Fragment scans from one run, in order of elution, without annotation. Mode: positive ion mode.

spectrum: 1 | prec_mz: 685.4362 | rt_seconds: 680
peak	m/e	Abund
1	685.277	8
2	685.436	999
$$$$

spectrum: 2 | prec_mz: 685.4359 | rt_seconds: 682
peak	m/e	Abund
1	685.437	999
$$$$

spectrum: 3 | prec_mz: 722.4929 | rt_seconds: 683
peak	m/e	Abund
1	495.271	100
2	496.263	31
3	551.328	50
4	607.387	58
5	663.454	54
6	685.435	999
7	686.443	288
$$$$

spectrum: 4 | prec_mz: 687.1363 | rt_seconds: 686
peak	m/e	Abund
1	330.847	14
2	563.381	15
3	684.575	13
4	685.436	401
5	687.137	999
$$$$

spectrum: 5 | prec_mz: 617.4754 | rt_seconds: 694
peak	m/e	Abund
1	393.971	89
2	415.974	60
3	457.984	38
4	475.988	60
5	477.986	63
6	540.003	238
7	558.029	44
8	559.516	999
9	560.524	480
10	561.533	32
11	615.583	134
$$$$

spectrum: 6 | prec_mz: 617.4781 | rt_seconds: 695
peak	m/e	Abund
1	457.989	32
2	477.992	39
3	540.007	85
4	558.018	35
5	559.519	999
6	560.521	359
7	561.527	86
8	615.579	69
$$$$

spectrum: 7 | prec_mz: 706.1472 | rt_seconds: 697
peak	m/e	Abund
1	436.416	66
2	559.518	148
3	706.149	999
$$$$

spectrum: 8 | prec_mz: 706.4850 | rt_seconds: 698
peak	m/e	Abund
1	80.949	51
2	166.125	57
3	270.314	71
4	559.519	70
5	706.484	999
$$$$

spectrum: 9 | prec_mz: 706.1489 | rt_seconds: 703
peak	m/e	Abund
1	270.315	35
2	356.069	27
3	436.424	18
4	496.327	19
5	496.829	22
6	706.150	999
$$$$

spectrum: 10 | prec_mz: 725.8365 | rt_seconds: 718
peak	m/e	Abund
1	216.923	65
2	226.943	41
3	685.434	111
4	725.830	999
$$$$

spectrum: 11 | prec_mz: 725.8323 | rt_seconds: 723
peak	m/e	Abund
1	216.925	33
2	226.953	46
3	685.447	78
4	686.428	31
5	725.830	999
$$$$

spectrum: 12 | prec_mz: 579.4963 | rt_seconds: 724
peak	m/e	Abund
1	107.969	62
2	216.926	74
3	226.953	49
4	252.875	52
5	576.422	80
6	577.322	43
7	577.391	45
8	579.497	999
$$$$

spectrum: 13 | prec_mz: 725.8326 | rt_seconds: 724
peak	m/e	Abund
1	216.922	49
2	226.953	42
3	685.441	33
4	725.831	999
$$$$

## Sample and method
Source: Acinonyx jubatus
Mass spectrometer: maXis
Method: C18 UHPLC, maXis Q-TOF, positive mode
Extract: 50% methanol
Treatment: beef-only diet
Material: feces
Title: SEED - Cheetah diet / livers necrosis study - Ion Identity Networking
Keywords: cheetah, liver, diet, food, fecal
Repository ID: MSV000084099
